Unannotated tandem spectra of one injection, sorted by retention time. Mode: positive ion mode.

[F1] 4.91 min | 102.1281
Mz=58.0683 rel_int=0.027, Mz=60.0476 rel_int=0.429, Mz=60.0841 rel_int=0.339, Mz=102.1293 rel_int=1.000

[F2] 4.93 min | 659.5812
Mz=59.0631 rel_int=0.018, Mz=102.1275 rel_int=0.088, Mz=269.1368 rel_int=0.006, Mz=269.1542 rel_int=0.026, Mz=470.3868 rel_int=0.017, Mz=471.3808 rel_int=0.025, Mz=473.3347 rel_int=0.025, Mz=614.4852 rel_int=0.029
Mz=659.5769 rel_int=1.000

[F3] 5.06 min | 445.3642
Mz=59.0708 rel_int=0.090, Mz=88.1155 rel_int=0.274, Mz=161.1340 rel_int=0.074, Mz=165.0891 rel_int=0.225, Mz=179.0634 rel_int=0.117, Mz=307.3027 rel_int=0.103, Mz=315.1809 rel_int=0.363, Mz=316.1802 rel_int=0.312
Mz=341.0189 rel_int=0.054, Mz=367.3335 rel_int=0.112, Mz=385.3408 rel_int=0.373, Mz=385.3542 rel_int=0.086, Mz=404.2986 rel_int=0.353, Mz=427.3625 rel_int=0.363, Mz=428.3128 rel_int=0.665, Mz=428.3749 rel_int=0.060
Mz=445.3637 rel_int=1.000

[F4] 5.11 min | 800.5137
Mz=149.0247 rel_int=0.199, Mz=150.0270 rel_int=0.043, Mz=167.0326 rel_int=0.111, Mz=184.0706 rel_int=0.197, Mz=264.2672 rel_int=0.043, Mz=279.1591 rel_int=0.044, Mz=280.1595 rel_int=0.184, Mz=285.2449 rel_int=0.349
Mz=313.2744 rel_int=0.518, Mz=391.2870 rel_int=0.417, Mz=391.3077 rel_int=0.070, Mz=392.2896 rel_int=0.813, Mz=393.2872 rel_int=0.289, Mz=393.3102 rel_int=0.210, Mz=410.3951 rel_int=0.152, Mz=458.2095 rel_int=0.198
Mz=523.4690 rel_int=0.738, Mz=541.4762 rel_int=0.225, Mz=541.5004 rel_int=0.143, Mz=602.5562 rel_int=0.043, Mz=697.5399 rel_int=0.140, Mz=701.5651 rel_int=0.210, Mz=713.4244 rel_int=0.118, Mz=720.5428 rel_int=0.302
Mz=720.5658 rel_int=0.762, Mz=740.5011 rel_int=0.072, Mz=741.4662 rel_int=0.216, Mz=800.5107 rel_int=1.000

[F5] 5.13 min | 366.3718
Mz=88.0755 rel_int=0.014, Mz=88.1136 rel_int=0.247, Mz=100.1139 rel_int=0.022, Mz=181.0493 rel_int=0.017, Mz=181.0797 rel_int=0.013, Mz=200.1929 rel_int=0.014, Mz=201.0477 rel_int=0.076, Mz=223.1107 rel_int=0.037
Mz=265.1270 rel_int=0.016, Mz=279.0941 rel_int=0.432, Mz=279.1895 rel_int=0.031, Mz=282.1796 rel_int=0.034, Mz=283.2178 rel_int=0.017, Mz=284.2944 rel_int=0.376, Mz=308.2301 rel_int=0.013, Mz=366.3729 rel_int=1.000

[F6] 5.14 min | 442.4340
Mz=59.0631 rel_int=0.550, Mz=88.1150 rel_int=0.063, Mz=100.1111 rel_int=0.025, Mz=102.1312 rel_int=0.025, Mz=165.0875 rel_int=0.021, Mz=384.3141 rel_int=0.025, Mz=425.3102 rel_int=0.035, Mz=425.3320 rel_int=0.017
Mz=425.3471 rel_int=0.032, Mz=442.4366 rel_int=1.000

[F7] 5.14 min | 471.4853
Mz=88.0743 rel_int=0.108, Mz=88.1132 rel_int=1.000, Mz=102.1271 rel_int=0.081, Mz=384.3890 rel_int=0.133, Mz=410.4056 rel_int=0.030, Mz=413.2542 rel_int=0.181, Mz=413.2703 rel_int=0.659, Mz=471.4873 rel_int=0.798

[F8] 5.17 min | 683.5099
Mz=59.0622 rel_int=0.051, Mz=59.0768 rel_int=0.015, Mz=146.9811 rel_int=0.021, Mz=293.1562 rel_int=0.017, Mz=293.2245 rel_int=0.025, Mz=418.3696 rel_int=0.005, Mz=495.3764 rel_int=0.011, Mz=495.4009 rel_int=0.119
Mz=607.4271 rel_int=0.009, Mz=607.4576 rel_int=0.060, Mz=608.4686 rel_int=0.018, Mz=623.2449 rel_int=0.006, Mz=623.3005 rel_int=0.024, Mz=625.4509 rel_int=0.018, Mz=625.4626 rel_int=0.028, Mz=683.5106 rel_int=1.000

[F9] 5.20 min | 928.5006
Mz=341.3060 rel_int=0.032, Mz=385.2676 rel_int=0.053, Mz=517.4661 rel_int=0.132, Mz=518.4684 rel_int=0.089, Mz=519.4843 rel_int=0.069, Mz=630.4384 rel_int=0.120, Mz=650.5040 rel_int=0.053, Mz=651.5327 rel_int=1.000
Mz=699.5400 rel_int=0.059, Mz=841.4431 rel_int=0.066, Mz=841.4860 rel_int=0.158, Mz=870.6635 rel_int=0.040, Mz=893.5649 rel_int=0.030, Mz=911.5627 rel_int=0.208, Mz=928.5068 rel_int=0.704

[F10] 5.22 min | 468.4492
Mz=59.0626 rel_int=0.318, Mz=88.1104 rel_int=0.116, Mz=89.0616 rel_int=0.182, Mz=133.0867 rel_int=0.163, Mz=177.1104 rel_int=0.069, Mz=177.1251 rel_int=0.048, Mz=283.1764 rel_int=1.000, Mz=367.2332 rel_int=0.086
Mz=381.3121 rel_int=0.167, Mz=451.3572 rel_int=0.355

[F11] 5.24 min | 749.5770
Mz=124.9959 rel_int=0.010, Mz=184.0718 rel_int=0.171, Mz=185.0773 rel_int=0.023, Mz=442.2455 rel_int=0.007, Mz=564.4999 rel_int=0.066, Mz=608.4597 rel_int=0.052, Mz=608.5363 rel_int=0.009, Mz=657.4856 rel_int=0.018
Mz=690.4253 rel_int=0.014, Mz=691.5105 rel_int=0.032, Mz=749.5735 rel_int=1.000

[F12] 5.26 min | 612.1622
Mz=104.1071 rel_int=0.037, Mz=184.0720 rel_int=0.120, Mz=186.0794 rel_int=0.033, Mz=191.0044 rel_int=0.033, Mz=207.0358 rel_int=0.220, Mz=223.0632 rel_int=0.316, Mz=266.9947 rel_int=0.068, Mz=281.0505 rel_int=1.000
Mz=297.0813 rel_int=0.469, Mz=299.0629 rel_int=0.109, Mz=355.0691 rel_int=0.799, Mz=355.1007 rel_int=0.045, Mz=357.0573 rel_int=0.034, Mz=371.0934 rel_int=0.052, Mz=373.0872 rel_int=0.093, Mz=402.9949 rel_int=0.048
Mz=487.0414 rel_int=0.040, Mz=590.4706 rel_int=0.153, Mz=593.4482 rel_int=0.087, Mz=594.4733 rel_int=0.088, Mz=595.1309 rel_int=0.205, Mz=608.4658 rel_int=0.170, Mz=612.1659 rel_int=0.769

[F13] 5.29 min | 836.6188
Mz=649.5145 rel_int=0.044, Mz=650.5177 rel_int=0.047, Mz=651.5296 rel_int=1.000, Mz=778.5315 rel_int=0.052, Mz=836.6174 rel_int=0.155

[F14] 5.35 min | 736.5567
Mz=184.0729 rel_int=0.214, Mz=595.4690 rel_int=0.244, Mz=678.5048 rel_int=1.000

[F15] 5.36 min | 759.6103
Mz=184.0735 rel_int=0.294, Mz=701.5538 rel_int=1.000

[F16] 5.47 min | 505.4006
Mz=59.0629 rel_int=0.478, Mz=115.0939 rel_int=0.052, Mz=123.1157 rel_int=0.027, Mz=140.1506 rel_int=0.014, Mz=149.0144 rel_int=0.022, Mz=343.1810 rel_int=0.023, Mz=404.3730 rel_int=0.049, Mz=432.3727 rel_int=0.070
Mz=469.4702 rel_int=0.040, Mz=488.4427 rel_int=0.027, Mz=505.4060 rel_int=1.000

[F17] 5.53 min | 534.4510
Mz=88.1129 rel_int=0.870, Mz=123.1146 rel_int=0.065, Mz=395.3645 rel_int=0.056, Mz=395.3729 rel_int=0.050, Mz=395.3912 rel_int=0.037, Mz=397.0382 rel_int=0.218, Mz=439.1357 rel_int=0.078, Mz=460.4165 rel_int=0.040
Mz=461.4152 rel_int=0.459, Mz=517.2343 rel_int=0.064, Mz=534.4452 rel_int=1.000

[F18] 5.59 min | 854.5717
Mz=184.0721 rel_int=0.082, Mz=577.5163 rel_int=1.000, Mz=837.5446 rel_int=0.148, Mz=854.5667 rel_int=0.655

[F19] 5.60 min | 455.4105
Mz=88.1157 rel_int=0.054, Mz=283.2794 rel_int=0.144, Mz=302.1483 rel_int=0.040, Mz=340.2864 rel_int=0.081, Mz=397.3233 rel_int=0.045, Mz=413.2581 rel_int=0.244, Mz=414.2650 rel_int=1.000, Mz=437.3734 rel_int=0.048
Mz=437.4045 rel_int=0.072, Mz=455.4055 rel_int=0.144

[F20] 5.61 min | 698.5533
Mz=262.2544 rel_int=0.359, Mz=264.2684 rel_int=0.065, Mz=280.2625 rel_int=0.045, Mz=470.2797 rel_int=0.041, Mz=488.4880 rel_int=0.050, Mz=500.4814 rel_int=0.119, Mz=502.4933 rel_int=0.042, Mz=518.4914 rel_int=0.388
Mz=536.4998 rel_int=0.049, Mz=572.4706 rel_int=0.064, Mz=653.4289 rel_int=0.030, Mz=680.5406 rel_int=1.000, Mz=698.5518 rel_int=0.561

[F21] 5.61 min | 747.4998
Mz=184.0732 rel_int=0.330, Mz=185.0770 rel_int=0.026, Mz=282.2810 rel_int=0.061, Mz=308.2921 rel_int=0.026, Mz=309.3004 rel_int=0.030, Mz=339.2964 rel_int=0.048, Mz=340.2880 rel_int=0.018, Mz=390.2712 rel_int=0.019
Mz=391.2780 rel_int=0.016, Mz=409.2929 rel_int=0.011, Mz=465.3423 rel_int=0.055, Mz=519.4917 rel_int=0.019, Mz=547.4752 rel_int=0.017, Mz=548.4862 rel_int=0.010, Mz=550.5532 rel_int=0.010, Mz=562.5318 rel_int=0.101
Mz=576.5016 rel_int=0.038, Mz=576.5143 rel_int=0.013, Mz=599.5121 rel_int=0.014, Mz=606.4993 rel_int=0.018, Mz=606.5511 rel_int=0.057, Mz=621.4779 rel_int=0.128, Mz=689.5554 rel_int=0.125, Mz=702.5225 rel_int=0.011
Mz=729.5920 rel_int=0.109, Mz=730.5718 rel_int=0.020, Mz=730.6184 rel_int=0.011, Mz=747.4936 rel_int=1.000

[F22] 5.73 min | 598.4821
Mz=76.0233 rel_int=0.053, Mz=122.0290 rel_int=0.115, Mz=123.1179 rel_int=0.045, Mz=239.2410 rel_int=0.028, Mz=313.2701 rel_int=0.014, Mz=314.2533 rel_int=0.181, Mz=342.2463 rel_int=0.474, Mz=360.2557 rel_int=0.453
Mz=378.3397 rel_int=0.072, Mz=444.3820 rel_int=0.109, Mz=500.4476 rel_int=0.043, Mz=534.4448 rel_int=0.066, Mz=547.4409 rel_int=0.126, Mz=563.4997 rel_int=0.019, Mz=563.5248 rel_int=0.029, Mz=563.5443 rel_int=0.036
Mz=581.4371 rel_int=0.055, Mz=581.4615 rel_int=0.108, Mz=581.5643 rel_int=0.030, Mz=598.4849 rel_int=1.000

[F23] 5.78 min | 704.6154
Mz=125.0000 rel_int=0.062, Mz=184.0730 rel_int=1.000, Mz=185.0759 rel_int=0.356, Mz=686.5622 rel_int=0.097, Mz=702.3273 rel_int=0.047

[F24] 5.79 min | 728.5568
Mz=184.0723 rel_int=0.163, Mz=306.2772 rel_int=0.035, Mz=308.2943 rel_int=0.920, Mz=310.3091 rel_int=0.053, Mz=602.5210 rel_int=0.076, Mz=728.5476 rel_int=1.000

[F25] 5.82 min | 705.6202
Mz=124.9998 rel_int=0.047, Mz=184.0732 rel_int=1.000, Mz=185.0761 rel_int=0.428, Mz=186.0775 rel_int=0.191, Mz=687.5673 rel_int=0.069, Mz=703.3279 rel_int=0.036

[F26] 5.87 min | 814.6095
Mz=184.0723 rel_int=0.097, Mz=627.5346 rel_int=0.056, Mz=628.5317 rel_int=0.097, Mz=629.5447 rel_int=1.000, Mz=673.5131 rel_int=0.030, Mz=756.5511 rel_int=0.428

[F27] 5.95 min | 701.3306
Mz=184.0717 rel_int=0.146, Mz=264.2677 rel_int=0.241, Mz=265.2702 rel_int=0.157, Mz=503.4985 rel_int=0.101, Mz=520.5063 rel_int=0.086, Mz=521.5086 rel_int=0.411, Mz=539.5203 rel_int=0.057, Mz=603.5284 rel_int=0.056
Mz=682.5526 rel_int=0.055, Mz=683.5627 rel_int=1.000

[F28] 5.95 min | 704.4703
Mz=86.0977 rel_int=0.033, Mz=124.9995 rel_int=0.088, Mz=184.0723 rel_int=1.000, Mz=185.0747 rel_int=0.418, Mz=686.5660 rel_int=0.154, Mz=702.3286 rel_int=0.082

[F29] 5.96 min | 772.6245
Mz=336.2895 rel_int=0.195, Mz=339.2891 rel_int=1.000, Mz=387.2888 rel_int=0.033, Mz=434.2661 rel_int=0.088, Mz=506.2852 rel_int=0.049, Mz=587.5391 rel_int=0.114, Mz=754.5392 rel_int=0.030, Mz=754.6166 rel_int=0.066

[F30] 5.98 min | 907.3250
Mz=629.5485 rel_int=0.275, Mz=630.5519 rel_int=1.000, Mz=890.5797 rel_int=0.219, Mz=907.3348 rel_int=0.032

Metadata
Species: Mus musculus
Health: control
Material: sciatic nerve
Enos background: +/+
Genotype: db/m
Title: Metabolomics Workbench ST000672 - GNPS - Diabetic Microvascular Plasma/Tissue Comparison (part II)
